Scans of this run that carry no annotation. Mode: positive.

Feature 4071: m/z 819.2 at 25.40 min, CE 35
M/Z	norm. int.
801.8	0.03
801.1	0.14
759.3	0.20
758.2	0.27
743.7	0.06
727.7	0.06
688.2	0.08
687.2	0.64
686.3	0.12
684.2	0.04
671.1	0.06
669.3	0.11
668.6	0.05
667.3	1.00
644.0	0.04
632.7	0.06
629.3	0.07
626.0	0.05
625.2	0.03
623.9	0.11
613.1	0.05
604.5	0.16
535.2	0.14
529.5	0.04
497.1	0.26
446.3	0.05
430.2	0.05
403.1	0.03

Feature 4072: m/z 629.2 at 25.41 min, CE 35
M/Z	norm. int.
618.2	0.22
612.5	0.24
611.4	0.34
610.7	0.17
609.3	0.20
596.9	0.26
592.7	0.19
567.8	0.44
565.3	0.24
554.4	0.13
551.0	0.15
546.9	0.17
514.2	0.19
501.2	0.25
500.0	0.31
479.3	0.12
478.0	0.15
455.1	0.16
431.3	0.21
409.3	0.12
399.3	0.74
385.2	1.00
360.2	0.15
358.3	0.19
324.3	0.15
288.2	0.29
265.1	0.13
221.2	0.16

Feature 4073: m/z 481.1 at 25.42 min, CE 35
M/Z	norm. int.
463.2	0.07
352.1	1.00
335.1	0.03
334.1	0.02
231.1	0.01

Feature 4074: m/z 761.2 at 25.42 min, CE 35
M/Z	norm. int.
743.3	0.20
742.5	0.16
739.6	0.35
728.8	0.24
724.4	0.48
698.6	0.41
697.3	0.35
680.2	0.28
632.4	0.43
628.4	0.31
623.0	0.33
596.9	0.37
563.0	0.72
557.3	0.18
548.4	0.34
542.0	0.68
518.9	0.28
503.1	0.46
496.2	1.00
488.2	0.29
479.0	0.34
478.2	0.38
458.8	0.22
456.0	0.27
416.0	0.53
414.2	0.23
374.2	0.20
300.3	0.23

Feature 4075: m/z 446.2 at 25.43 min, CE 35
M/Z	norm. int.
429.2	0.03
428.3	0.06
427.7	0.02
425.5	0.01
377.3	0.01
318.2	0.02
314.1	0.02
313.0	0.02
306.6	0.01
284.1	0.03
244.2	0.01
240.0	0.01
191.0	0.01
152.0	1.00
134.9	0.07

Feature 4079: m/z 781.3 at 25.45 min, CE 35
M/Z	norm. int.
763.0	0.61
761.9	0.44
725.5	0.23
708.3	0.71
700.4	0.63
682.7	0.29
665.5	0.32
652.3	0.42
648.9	0.57
634.7	0.22
631.0	0.22
611.3	0.48
601.2	0.47
594.0	0.32
590.7	0.22
578.0	0.91
553.5	0.48
458.7	0.77
439.1	0.55
423.4	0.22
357.3	0.23
324.8	0.33
309.4	0.44
288.1	0.34
285.0	1.00
271.1	0.24
258.4	0.34
230.0	0.32

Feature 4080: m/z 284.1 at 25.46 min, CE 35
M/Z	norm. int.
151.9	1.00

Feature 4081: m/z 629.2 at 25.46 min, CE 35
M/Z	norm. int.
620.4	0.11
618.2	0.80
616.3	0.14
613.0	0.21
612.3	0.28
611.3	1.00
610.2	0.27
602.9	0.19
595.6	0.09
593.6	0.45
549.4	0.09
544.7	0.17
531.1	0.09
496.9	0.13
495.3	0.12
493.1	0.09
476.3	0.18
454.3	0.28
443.4	0.12
409.0	0.09
399.3	0.56
385.0	0.72
370.1	0.10
367.3	0.15
326.3	0.14
282.9	0.14
273.3	0.11
271.1	0.10

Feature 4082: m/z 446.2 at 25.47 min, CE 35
M/Z	norm. int.
438.7	0.01
437.5	0.03
436.4	0.01
434.3	0.01
429.3	0.02
427.9	0.05
416.6	0.01
408.4	0.02
401.0	0.01
379.6	0.02
371.5	0.01
341.2	0.02
314.2	0.01
284.1	0.02
232.1	0.01
151.9	1.00
134.9	0.06

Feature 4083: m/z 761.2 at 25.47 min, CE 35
M/Z	norm. int.
744.1	0.46
743.3	0.21
742.4	0.70
740.6	0.61
725.9	0.23
717.5	0.42
696.3	0.40
679.3	0.31
655.3	0.18
646.2	0.80
636.4	1.00
610.3	0.24
599.6	0.17
571.4	0.20
538.0	0.31
519.0	0.37
496.1	0.32
484.2	0.22
475.3	0.22
472.4	0.40
469.4	0.38
437.1	0.19
425.1	0.17
402.2	0.45
360.0	0.27
357.8	0.29
298.7	0.64
231.1	0.35

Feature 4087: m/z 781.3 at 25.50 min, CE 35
M/Z	norm. int.
762.5	0.87
726.4	0.30
715.0	0.51
659.2	0.82
648.7	0.63
631.3	0.24
630.5	0.30
623.3	0.09
612.9	0.12
612.2	0.33
600.1	0.68
597.6	0.17
595.5	0.11
587.0	0.10
586.1	1.00
577.4	0.16
544.4	0.18
500.2	0.14
496.7	0.15
461.1	0.26
457.1	0.20
445.7	0.15
365.1	0.28
327.1	0.13
296.7	0.13
284.9	0.17
276.0	0.11
242.0	0.11

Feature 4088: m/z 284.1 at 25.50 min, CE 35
M/Z	norm. int.
151.9	1.00

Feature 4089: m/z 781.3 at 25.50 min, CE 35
M/Z	norm. int.
772.7	0.81
737.0	0.55
723.8	0.33
718.3	0.21
649.5	0.38
636.2	0.11
595.4	0.75
565.4	0.17
551.3	0.68
532.2	0.49
521.4	1.00
503.3	0.64
499.0	0.75
494.2	0.17
480.7	0.22
455.2	0.49
341.3	0.57
276.2	0.32
257.9	0.57

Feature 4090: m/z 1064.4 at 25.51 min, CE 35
M/Z	norm. int.
931.9	0.33
917.3	1.00
858.5	0.83
780.1	0.69

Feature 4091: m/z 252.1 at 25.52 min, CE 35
M/Z	norm. int.
135.9	1.00

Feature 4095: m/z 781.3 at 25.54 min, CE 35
M/Z	norm. int.
763.1	0.35
762.2	1.00
747.9	0.45
742.6	0.54
716.2	0.13
714.8	0.28
648.0	0.35
641.8	0.51
640.5	0.56
627.1	0.20
619.3	0.20
597.1	0.14
595.2	0.18
576.2	0.14
565.9	0.54
550.5	0.22
547.3	0.20
497.1	0.17
458.5	0.82
441.0	0.27
408.5	0.18
391.2	0.46
365.2	0.48
361.8	0.16
322.8	0.43
306.9	0.33
296.1	0.20
240.1	0.13

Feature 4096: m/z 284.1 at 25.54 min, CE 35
M/Z	norm. int.
151.9	1.00

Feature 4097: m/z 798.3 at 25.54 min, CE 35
M/Z	norm. int.
780.5	0.54
779.4	0.33
761.8	0.46
753.3	0.17
733.2	0.16
724.0	0.34
723.0	0.44
684.9	1.00
670.7	0.41
669.3	0.52
656.9	0.27
651.9	0.34
649.0	0.68
635.9	0.20
629.6	0.21
616.3	0.19
602.8	0.33
595.3	0.59
554.1	0.29
523.2	0.51
469.1	0.23
455.9	0.17
446.4	0.40
423.2	0.20
404.5	0.15
365.5	0.54
361.1	0.58
341.5	0.24

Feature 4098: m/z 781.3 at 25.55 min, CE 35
M/Z	norm. int.
764.4	1.00
746.1	0.24
733.0	0.15
730.5	0.12
719.1	0.12
691.4	0.30
619.6	0.11
592.0	0.27
579.3	0.46
574.2	0.25
551.8	0.19
483.3	0.24
482.3	0.41
477.2	0.21
448.5	0.46
374.3	0.49
349.3	0.26
341.4	0.14
302.1	0.08

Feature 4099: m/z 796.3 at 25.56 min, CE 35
M/Z	norm. int.
778.5	0.47
777.3	0.45
765.5	0.31
760.2	0.59
739.4	0.25
714.4	0.26
639.9	0.27
633.3	0.22
632.7	0.23
628.8	0.39
628.0	0.40
570.9	0.20
568.6	0.10
535.4	0.13
514.4	0.40
487.5	0.09
486.1	0.08
460.4	0.08
438.8	0.15
437.2	0.30
418.9	0.10
405.5	0.53
402.7	0.31
364.9	1.00
325.3	0.47
306.7	0.26
273.0	0.17
265.0	0.46

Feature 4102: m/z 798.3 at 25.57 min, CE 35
M/Z	norm. int.
780.7	0.95
742.7	0.15
731.8	0.56
717.2	0.20
709.8	0.27
700.6	0.28
674.3	0.30
669.5	0.17
659.5	0.45
648.7	0.57
629.4	0.76
611.0	0.68
608.2	0.49
595.0	0.32
575.0	0.15
568.3	0.39
546.0	0.23
534.3	1.00
533.2	0.78
515.4	0.25
500.2	0.20
496.7	0.16
445.3	0.18
408.8	0.24
365.0	0.30
307.8	0.73
265.9	0.30
234.0	0.60

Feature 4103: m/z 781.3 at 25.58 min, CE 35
M/Z	norm. int.
763.9	0.36
763.2	0.25
738.3	0.11
723.9	0.74
718.6	0.70
702.3	0.52
680.1	1.00
653.4	0.50
540.4	0.17
539.6	0.11
534.6	0.21
477.3	0.56
458.9	0.17

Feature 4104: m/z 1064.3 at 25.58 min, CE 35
M/Z	norm. int.
1045.4	0.29
1027.9	0.19
931.9	1.00
931.0	0.94
924.3	0.89
911.9	0.39
820.4	0.15
789.4	0.25
781.2	0.15
780.1	0.27
418.1	0.20

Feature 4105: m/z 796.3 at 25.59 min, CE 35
M/Z	norm. int.
764.8	0.11
760.4	1.00
672.1	0.24
651.4	0.14
646.3	0.23
628.5	0.24
627.7	0.29
597.5	0.16
591.8	0.13
587.6	0.10
553.4	0.10
515.1	0.25
496.5	0.11
495.0	0.21
471.1	0.11
438.7	0.40
437.8	0.08
421.3	0.10
396.8	0.16
382.7	0.37
364.9	0.55
306.9	0.21
304.0	0.08
301.2	0.08
274.7	0.25
265.1	0.37
254.9	0.43
243.1	0.09

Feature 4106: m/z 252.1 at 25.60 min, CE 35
M/Z	norm. int.
135.9	1.00

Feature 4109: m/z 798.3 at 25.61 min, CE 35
M/Z	norm. int.
771.0	0.86
765.6	0.23
762.8	0.25
760.7	0.74
754.6	0.61
750.0	0.32
732.3	0.41
703.1	0.53
699.3	0.58
648.7	0.32
641.8	1.00
636.3	0.34
630.1	0.26
619.0	0.76
598.9	0.55
579.3	0.62
537.0	0.49
533.5	0.35
494.0	0.22
474.4	0.48
422.2	0.53
369.3	0.26
364.9	0.21
360.2	0.28
313.1	0.25
287.8	0.49
265.7	0.46
263.1	0.43

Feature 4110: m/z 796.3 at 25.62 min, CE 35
M/Z	norm. int.
796.5	0.09
779.7	0.15
778.2	0.24
760.2	0.75
707.4	0.09
701.3	0.23
686.4	0.30
642.9	0.36
633.1	0.48
628.4	0.55
611.1	0.17
592.7	0.26
567.2	0.12
551.9	0.19
539.4	0.10
515.5	0.28
496.7	1.00
454.5	0.19
445.9	0.17
438.7	0.90
423.1	0.11
365.2	0.50
364.5	0.27
325.2	0.10
319.0	0.25
307.2	0.36
283.1	0.24
265.1	0.22

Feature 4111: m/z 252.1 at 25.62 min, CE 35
M/Z	norm. int.
135.9	1.00

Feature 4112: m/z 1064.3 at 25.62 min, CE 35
M/Z	norm. int.
932.3	0.51
912.1	0.38
877.4	0.42
849.2	0.68
780.5	0.20
590.0	1.00
364.8	0.28

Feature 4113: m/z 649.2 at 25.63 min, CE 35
M/Z	norm. int.
631.4	0.59
630.5	0.92
617.0	0.27
614.2	0.25
605.4	0.43
596.5	0.29
583.0	0.34
557.3	0.26
551.4	0.18
520.1	0.19
517.3	1.00
516.4	0.50
501.4	0.35
498.5	0.18
487.2	0.39
476.2	0.17
458.9	0.83
457.3	0.99
446.1	0.17
435.2	0.40
401.5	0.20
385.0	0.25
364.6	0.20
326.3	0.61
325.0	0.77
323.3	0.19
306.9	0.64
255.3	0.24

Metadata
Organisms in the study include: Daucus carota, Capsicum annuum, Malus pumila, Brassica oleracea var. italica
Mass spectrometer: LTQ-FT (Thermo Fisher Scientific)
This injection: tissue: stalk and floret; organism: Brassica oleracea var. italica; isolate: KDRI2022_SE62_KP002
Data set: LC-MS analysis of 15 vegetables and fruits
